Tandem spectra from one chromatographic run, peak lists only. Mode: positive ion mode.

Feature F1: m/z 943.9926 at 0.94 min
strong (>30%): 943.989
medium (5-30%): 248.913 249.052 490.050 556.060 597.083 618.973 640.212 817.033
weak (<5%): 692.045

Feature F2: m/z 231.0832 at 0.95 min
strong (>30%): 231.084
medium (5-30%): 183.113
weak (<5%): 111.080 117.075 118.087 140.111 140.965 169.050 173.031 180.000

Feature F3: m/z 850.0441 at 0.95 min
strong (>30%): 807.999 850.055
medium (5-30%): 173.993 228.905 299.931 411.939 563.975 675.996 696.001 808.997

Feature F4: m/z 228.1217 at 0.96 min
strong (>30%): 183.110 228.120
medium (5-30%): 116.069 154.127 157.090 163.030 169.044 204.997 209.150 211.102

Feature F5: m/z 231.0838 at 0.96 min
strong (>30%): 231.083
medium (5-30%): 160.057
weak (<5%): 86.093 118.074 121.079 168.073 184.111 185.174 195.040 215.141

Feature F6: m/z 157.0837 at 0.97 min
strong (>30%): 110.072 157.081
medium (5-30%): 93.065 116.972

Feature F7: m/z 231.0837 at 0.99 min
strong (>30%): 231.083
medium (5-30%): 116.069 185.170 186.117 197.108
weak (<5%): 118.084 179.102 207.011

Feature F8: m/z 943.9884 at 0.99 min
strong (>30%): 943.998
medium (5-30%): 243.081 251.109 334.965 370.118 393.164 463.078 477.717 525.097 614.079

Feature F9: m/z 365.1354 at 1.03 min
strong (>30%): 365.138
medium (5-30%): 132.071 144.068 188.072 189.126 205.100 221.099 261.145 265.058 320.153

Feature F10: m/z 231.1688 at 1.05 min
strong (>30%): 231.172
medium (5-30%): 217.143
weak (<5%): 185.178

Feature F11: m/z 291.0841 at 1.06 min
strong (>30%): 123.045 183.103 188.073 291.088
medium (5-30%): 83.050 157.089 207.066 229.213 255.129 257.187

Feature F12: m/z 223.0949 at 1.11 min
strong (>30%): 166.089 223.093
medium (5-30%): 105.065 120.082 166.060 167.086 183.103 195.119 200.977

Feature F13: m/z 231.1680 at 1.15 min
strong (>30%): 184.117 231.172
medium (5-30%): 86.092 113.058 163.968 165.013 171.059 185.112 185.162 197.016

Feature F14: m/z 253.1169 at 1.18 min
strong (>30%): 121.100 157.115 166.085 207.121 235.109 253.117
medium (5-30%): 125.095 186.026 193.090 195.101

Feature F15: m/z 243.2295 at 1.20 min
strong (>30%): 131.108 167.137 183.096 194.979 207.132
medium (5-30%): 166.140 206.180

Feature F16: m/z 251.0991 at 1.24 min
strong (>30%): 105.032 120.082 133.106 183.092 235.075 235.120

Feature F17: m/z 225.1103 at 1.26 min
strong (>30%): 107.083 121.085 143.101 161.080 201.979 207.136 209.186
medium (5-30%): 165.093

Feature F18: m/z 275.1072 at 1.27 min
strong (>30%): 275.107
medium (5-30%): 231.084

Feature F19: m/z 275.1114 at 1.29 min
strong (>30%): 275.108
medium (5-30%): 135.111 171.144 203.108 214.145 217.069 223.128 232.934 257.251 259.119

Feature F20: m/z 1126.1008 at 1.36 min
strong (>30%): 188.069 205.096 922.013
medium (5-30%): 189.071 206.099 923.015
weak (<5%): 132.083 159.090 790.004 924.027

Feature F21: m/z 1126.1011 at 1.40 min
strong (>30%): 188.070 205.097
medium (5-30%): 189.071 206.100 922.009
weak (<5%): 146.059 190.073 677.977 789.992 923.017

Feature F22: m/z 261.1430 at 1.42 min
strong (>30%): 132.102 261.140
medium (5-30%): 168.109 198.115 199.065 227.168 244.124
weak (<5%): 143.103 152.112 215.139

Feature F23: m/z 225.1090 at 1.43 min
strong (>30%): 225.111
medium (5-30%): 159.975 207.107 209.020

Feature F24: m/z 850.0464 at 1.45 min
strong (>30%): 808.006
medium (5-30%): 227.927 236.963 348.972 543.963 563.959 655.972 675.968 809.008 850.046

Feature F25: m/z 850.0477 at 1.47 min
strong (>30%): 807.997
medium (5-30%): 225.928 246.924 369.123 451.957 543.969 675.983 809.006 850.048
weak (<5%): 299.918

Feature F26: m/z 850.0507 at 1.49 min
strong (>30%): 807.998
medium (5-30%): 359.939 451.945 492.954 675.973 677.999 809.002 850.050
weak (<5%): 227.925 245.939

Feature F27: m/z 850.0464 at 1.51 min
strong (>30%): 807.997 850.050
medium (5-30%): 320.928 396.022 449.964 563.983 583.976 655.978 675.971 809.006

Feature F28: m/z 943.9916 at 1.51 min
strong (>30%): 943.994
medium (5-30%): 271.112 291.161 370.136 427.144 467.915 475.306 524.104 593.044 681.200

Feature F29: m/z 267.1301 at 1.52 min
strong (>30%): 267.132
medium (5-30%): 121.076 156.076 166.086 183.104 185.132 244.028 244.125 249.088 256.933

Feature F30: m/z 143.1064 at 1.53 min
strong (>30%): 125.094 143.109
medium (5-30%): 85.064 107.084 113.962 125.963
weak (<5%): 126.115

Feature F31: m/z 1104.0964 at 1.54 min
strong (>30%): 183.101
medium (5-30%): 140.041 181.091 184.100 185.079 186.039 352.112 779.239 943.987 1021.910

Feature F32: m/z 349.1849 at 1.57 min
strong (>30%): 349.184
medium (5-30%): 147.039 164.083 171.060 173.101 186.085 228.108 313.160 330.165 333.212

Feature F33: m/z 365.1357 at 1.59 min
strong (>30%): 365.139
medium (5-30%): 85.099 181.082 211.200 277.096 285.075 300.061 318.190 339.225 347.141

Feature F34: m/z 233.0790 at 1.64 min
strong (>30%): 233.082
medium (5-30%): 155.108 170.960 173.129 209.005

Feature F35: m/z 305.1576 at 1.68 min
strong (>30%): 305.155
medium (5-30%): 151.114 193.052 245.226 245.875 269.113 275.046 285.257 288.120 290.149

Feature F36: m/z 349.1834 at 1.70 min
strong (>30%): 185.076 186.086 349.185
medium (5-30%): 158.086 172.096 252.990 261.147 277.100 307.189 347.242

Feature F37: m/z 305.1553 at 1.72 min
strong (>30%): 95.082 137.008 137.058 138.056 167.067 229.064 265.151 274.121 286.173 303.147

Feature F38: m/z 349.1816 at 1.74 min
strong (>30%): 349.177
medium (5-30%): 185.078 221.087 235.083 269.124 286.190 311.120 327.163 332.139 347.173

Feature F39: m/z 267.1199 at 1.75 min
strong (>30%): 267.119
medium (5-30%): 94.081 95.087 120.083 133.106 185.045 205.010 231.143 249.124 265.142

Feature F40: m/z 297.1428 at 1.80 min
strong (>30%): 279.136 297.140
medium (5-30%): 107.047 157.114 166.092 257.248 275.263 280.137 295.082 295.126

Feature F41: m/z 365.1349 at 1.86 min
strong (>30%): 365.138
medium (5-30%): 93.069 109.100 254.047 277.117 301.347 303.962 305.185 321.151 363.163

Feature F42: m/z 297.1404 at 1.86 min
strong (>30%): 83.072 120.080 157.067 166.089 279.128 295.123
medium (5-30%): 168.079 248.124 251.145 255.209

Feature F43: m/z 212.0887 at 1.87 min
strong (>30%): 212.090
medium (5-30%): 95.083 97.064 105.031 113.017 149.059 169.092 194.083 195.061 195.103

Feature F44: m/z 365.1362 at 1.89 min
strong (>30%): 220.110 223.106 274.096 283.158 305.148 339.220 363.156
medium (5-30%): 185.076 226.996 306.979

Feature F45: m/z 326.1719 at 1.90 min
strong (>30%): 280.164 326.170
medium (5-30%): 133.088 224.057 267.264 277.088 279.161 281.166 282.175 309.136

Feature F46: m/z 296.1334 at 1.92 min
strong (>30%): 120.079 166.086
medium (5-30%): 86.096 167.087 168.089 186.093 226.031 232.098 278.098 296.136

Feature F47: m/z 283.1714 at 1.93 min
strong (>30%): 97.065 111.109 133.090 177.111 223.095 225.220 243.233 247.241 249.147 265.246

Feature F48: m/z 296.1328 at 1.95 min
strong (>30%): 120.082 166.086
medium (5-30%): 103.052 121.081 148.065 149.057 167.090 186.088 232.095 278.100

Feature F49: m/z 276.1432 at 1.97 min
strong (>30%): 162.039 276.141
medium (5-30%): 99.081 116.035 146.075 151.159 188.071 205.104 206.100 257.159

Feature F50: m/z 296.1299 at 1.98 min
strong (>30%): 163.060 166.085 278.099
medium (5-30%): 93.070 136.075 139.113 235.094 249.125 257.253 270.033

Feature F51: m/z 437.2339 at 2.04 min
strong (>30%): 437.240
medium (5-30%): 133.034 163.072 249.144 251.126 255.161 294.164 321.109 383.084 433.054

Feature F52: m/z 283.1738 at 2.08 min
strong (>30%): 89.057 133.083 165.083 177.112 221.130 267.157
medium (5-30%): 124.118 209.123 264.108 265.108

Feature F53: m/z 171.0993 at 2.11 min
strong (>30%): 171.098
medium (5-30%): 121.019

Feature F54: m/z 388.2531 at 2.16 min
strong (>30%): 133.088 371.227 388.251
medium (5-30%): 86.006 134.085 177.109 254.157 255.153 265.118 386.204

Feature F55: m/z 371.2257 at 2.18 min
strong (>30%): 133.083 283.172 371.230
medium (5-30%): 89.058 173.092 215.140 283.060 324.194 369.116 369.212

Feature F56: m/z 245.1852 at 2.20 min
strong (>30%): 245.187
medium (5-30%): 86.097 127.072 132.105 134.102 192.073 193.127 211.098 211.129 227.136

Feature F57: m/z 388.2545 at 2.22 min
strong (>30%): 371.226 388.251
medium (5-30%): 177.107 184.100 185.083 245.058 254.160 327.206 372.231 386.240

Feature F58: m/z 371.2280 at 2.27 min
strong (>30%): 133.087 177.114 371.229
medium (5-30%): 89.056 200.091 233.084 239.155 310.173 369.159 369.221

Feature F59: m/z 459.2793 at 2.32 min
strong (>30%): 133.089 265.156 459.283
medium (5-30%): 89.057 158.092 166.067 177.112 241.139 327.202 360.261

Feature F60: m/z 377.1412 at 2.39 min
strong (>30%): 133.027 179.027 213.168 255.147 307.194 319.133 344.232 357.125 375.177 377.138

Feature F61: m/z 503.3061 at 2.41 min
strong (>30%): 89.055 133.086 177.111 503.309
medium (5-30%): 145.045 184.096 309.185 327.195 329.129 371.224

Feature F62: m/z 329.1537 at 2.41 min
strong (>30%): 107.047 136.075 169.135 172.132 188.112 211.111 269.103 311.168 313.132 329.153

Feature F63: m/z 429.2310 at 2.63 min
strong (>30%): 103.039 133.086 429.235
medium (5-30%): 131.068 177.114 191.090 221.134 226.106 233.117 251.123

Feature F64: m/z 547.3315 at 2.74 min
strong (>30%): 133.085 177.113 547.337
medium (5-30%): 89.057 134.088 219.124 221.142 265.160 503.305 545.221

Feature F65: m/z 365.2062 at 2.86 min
strong (>30%): 167.073 365.206
medium (5-30%): 135.126 191.074 251.122 296.156 347.196 348.206 349.186 363.176

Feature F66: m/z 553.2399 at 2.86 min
strong (>30%): 249.112 250.115 553.247
medium (5-30%): 167.073 181.048 267.121 268.130 307.148 437.233 495.243

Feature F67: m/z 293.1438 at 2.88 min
strong (>30%): 233.069 277.093 293.141
medium (5-30%): 126.054 139.046 170.083 181.043 251.088 253.082 283.175

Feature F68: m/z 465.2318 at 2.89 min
strong (>30%): 465.231
weak (<5%): 151.036 181.047 182.062 211.070 248.084 303.045 366.209 447.157 463.233

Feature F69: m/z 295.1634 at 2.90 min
strong (>30%): 295.164
medium (5-30%): 133.086 139.049 177.112 211.075 253.082 259.108 293.143 293.180
weak (<5%): 283.174

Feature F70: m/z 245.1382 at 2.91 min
strong (>30%): 245.134
medium (5-30%): 125.093 171.102 175.115 189.108 227.127
weak (<5%): 183.119 211.131 224.196 227.166

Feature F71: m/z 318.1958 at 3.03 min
strong (>30%): 89.059 133.086 177.112
medium (5-30%): 87.041 90.061 134.089 167.035 167.068 221.139 265.170

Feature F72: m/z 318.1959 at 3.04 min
strong (>30%): 89.060 133.086 150.065 167.029 177.111 179.075 246.141 263.169 283.153 299.188

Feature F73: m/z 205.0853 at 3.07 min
strong (>30%): 145.064 173.058 190.061 205.087
medium (5-30%): 115.053 117.069 135.112 149.098 174.061
weak (<5%): 123.077

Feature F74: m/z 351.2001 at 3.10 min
strong (>30%): 89.059 133.086 177.109
medium (5-30%): 134.087 147.038 188.102 239.151 283.175 349.152 349.191

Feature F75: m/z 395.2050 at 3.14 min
strong (>30%): 395.209
medium (5-30%): 95.085 133.087 165.063 213.117 221.138 295.180 306.171 393.201 393.222

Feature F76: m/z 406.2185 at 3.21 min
strong (>30%): 89.057 133.083 164.074 177.115 221.136 239.147 283.094 331.908 360.208 406.213

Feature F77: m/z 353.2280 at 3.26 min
strong (>30%): 353.229
medium (5-30%): 335.219 351.178
weak (<5%): 135.079 140.053 176.050 211.103 310.144 317.175 335.191

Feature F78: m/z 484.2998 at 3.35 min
strong (>30%): 484.301
medium (5-30%): 89.058 133.085 177.114 251.161 329.099 438.300 481.239 481.269 482.281

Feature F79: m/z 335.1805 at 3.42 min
strong (>30%): 335.181
medium (5-30%): 91.053 137.062 167.083 176.060 181.050 224.098 251.133 253.170 277.137

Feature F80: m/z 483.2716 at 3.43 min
strong (>30%): 133.088 137.058 301.125 481.250 483.266
medium (5-30%): 121.038 181.049 185.085 209.158 251.125

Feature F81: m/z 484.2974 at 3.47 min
strong (>30%): 484.301
medium (5-30%): 89.065 151.075 156.075 195.121 267.165 275.130 332.150 333.152 481.255

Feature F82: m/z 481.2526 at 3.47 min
strong (>30%): 120.080 121.039 121.103 167.068 169.088 177.113 191.102 331.132 363.196 479.244

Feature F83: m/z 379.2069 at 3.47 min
strong (>30%): 117.051 167.103 197.080 199.148 223.138 245.116 245.143 251.173 377.194 379.208

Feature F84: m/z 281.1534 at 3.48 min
strong (>30%): 107.048 133.066 187.113
medium (5-30%): 117.067 118.076 121.065 153.093 221.096 224.130 263.186

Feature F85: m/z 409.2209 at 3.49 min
strong (>30%): 191.112 209.149 250.140 257.047 340.212 407.198 407.242 409.215
medium (5-30%): 91.056 233.110

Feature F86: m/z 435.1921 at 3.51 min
strong (>30%): 435.193
medium (5-30%): 87.041 166.088 172.131 179.110 379.251 416.239 417.180 433.224 433.260

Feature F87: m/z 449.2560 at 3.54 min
strong (>30%): 165.087 173.126 247.127 251.128 394.195 431.241 433.238 447.217 447.257 449.254

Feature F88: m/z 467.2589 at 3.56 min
strong (>30%): 465.250 467.263
medium (5-30%): 161.130 187.133 213.124 281.129 335.179 371.219 391.208 465.189

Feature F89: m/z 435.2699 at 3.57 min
strong (>30%): 127.073 181.047 221.078 267.156 313.112 399.252 417.264 419.239 433.212 435.270

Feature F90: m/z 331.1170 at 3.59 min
strong (>30%): 149.057 167.070 167.101 177.054 207.069 228.080 284.076 313.174 315.087 329.152

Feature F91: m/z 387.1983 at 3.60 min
strong (>30%): 387.197
medium (5-30%): 121.064 133.089 167.106 207.119 291.196 353.224 367.205 385.093 385.183

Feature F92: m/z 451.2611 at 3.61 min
strong (>30%): 177.053 194.080 293.135 293.218 299.134 321.174 337.196 433.252 449.209 449.243

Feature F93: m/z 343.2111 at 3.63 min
strong (>30%): 163.077 177.091 221.114
medium (5-30%): 143.104 165.088 167.103 181.045 284.098 324.215 325.147

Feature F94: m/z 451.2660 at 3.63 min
strong (>30%): 451.263
medium (5-30%): 181.062 191.115 205.162 267.159 417.274 433.251 435.268 449.210 449.239

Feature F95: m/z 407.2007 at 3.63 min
strong (>30%): 407.203
medium (5-30%): 133.086 181.087 251.126 301.159 345.131 355.181 391.184 405.194 405.245

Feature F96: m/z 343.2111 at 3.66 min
strong (>30%): 141.088 163.074 165.089 177.093 199.138 213.104 221.116 243.128 309.166 341.262

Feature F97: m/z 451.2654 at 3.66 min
strong (>30%): 451.266
medium (5-30%): 133.083 169.125 176.103 183.068 191.149 293.211 433.248 434.272 449.251

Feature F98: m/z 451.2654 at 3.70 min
strong (>30%): 449.257 451.264
medium (5-30%): 81.073 121.026 133.089 177.107 261.140 267.159 433.249 435.254

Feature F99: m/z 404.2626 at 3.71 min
strong (>30%): 118.047 251.122 404.263
medium (5-30%): 161.131 234.116 256.055 285.182 345.141 361.192 402.226

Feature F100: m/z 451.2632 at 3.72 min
strong (>30%): 449.248 451.262
medium (5-30%): 89.055 123.045 125.094 133.086 185.126 215.124 310.163 435.259

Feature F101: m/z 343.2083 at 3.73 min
strong (>30%): 163.076 181.049
medium (5-30%): 80.057 95.083 99.044 109.065 164.081 207.098 210.068 291.197

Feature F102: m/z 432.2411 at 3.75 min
strong (>30%): 99.046 135.043 153.084 192.117 226.148 287.151 332.208 415.265 416.206 432.240

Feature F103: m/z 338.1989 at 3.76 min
strong (>30%): 105.068 143.067 161.128 190.153 206.120 215.189 269.152 291.173 336.187 338.200

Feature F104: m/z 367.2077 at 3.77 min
strong (>30%): 195.097 267.158 365.195 365.228 367.212
medium (5-30%): 183.097 193.069 313.170 347.216 349.240

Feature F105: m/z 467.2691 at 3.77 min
strong (>30%): 184.075 465.252
medium (5-30%): 133.084 162.065 175.127 215.129 225.109 251.128 328.217 432.251

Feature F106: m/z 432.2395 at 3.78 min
strong (>30%): 145.101 211.166 242.109 275.126 287.150 432.242
medium (5-30%): 171.081 181.047 249.068 414.240

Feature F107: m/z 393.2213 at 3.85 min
strong (>30%): 391.211 393.219
medium (5-30%): 161.093 167.132 206.147 207.139 241.164 245.152 259.063 391.247

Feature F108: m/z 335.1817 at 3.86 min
strong (>30%): 335.185
medium (5-30%): 108.086 199.114 333.202
weak (<5%): 130.117 167.065 167.108 207.102 275.168 299.235

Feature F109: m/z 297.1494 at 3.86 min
strong (>30%): 157.091 175.110 209.111 279.143 297.153
medium (5-30%): 105.063 109.105 237.098 262.135 277.221

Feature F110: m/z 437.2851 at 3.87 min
strong (>30%): 437.288
medium (5-30%): 189.126 435.244
weak (<5%): 109.103 111.081 209.090 220.131 320.159 419.198 419.245

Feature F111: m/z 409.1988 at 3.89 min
strong (>30%): 101.020 165.090 167.057 199.128 231.121 349.200 373.225 391.183 393.217 407.229

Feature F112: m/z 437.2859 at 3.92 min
strong (>30%): 437.287
medium (5-30%): 103.039 167.069 217.151 417.255 419.279 435.237 435.264
weak (<5%): 119.063 121.099

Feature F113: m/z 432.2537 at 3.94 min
strong (>30%): 170.117 414.245
medium (5-30%): 184.069 187.144 227.134 233.079 293.211 311.219 396.265 417.254

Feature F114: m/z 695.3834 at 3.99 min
strong (>30%): 695.387
medium (5-30%): 163.075 167.072 171.117 177.054 193.085 315.262 367.205 383.203 427.262

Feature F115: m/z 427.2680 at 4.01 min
strong (>30%): 427.267
medium (5-30%): 109.067 126.061 265.118 277.090 280.118 324.130 407.191 425.159 425.260

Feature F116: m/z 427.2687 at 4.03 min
strong (>30%): 409.217 425.260 427.267
medium (5-30%): 109.069 141.094 159.106 191.112 201.169 216.040 391.220

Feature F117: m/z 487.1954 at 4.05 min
strong (>30%): 325.143
medium (5-30%): 178.062 261.108 326.145 485.239
weak (<5%): 133.063 177.053 245.079 251.126 251.168

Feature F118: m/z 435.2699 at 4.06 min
strong (>30%): 435.271
medium (5-30%): 207.101 209.078 245.139 261.108 319.155 401.210 433.257
weak (<5%): 227.134 336.182

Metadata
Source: Homo sapiens
Mass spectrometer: maXis
Preparation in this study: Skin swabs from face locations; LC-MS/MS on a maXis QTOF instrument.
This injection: treatment: Colgate facial cleanser; time: day 1, 4 hours after first use; material: facial skin swab
Dataset: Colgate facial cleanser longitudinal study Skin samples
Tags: Facial cleanser, skin, temporal
Accession: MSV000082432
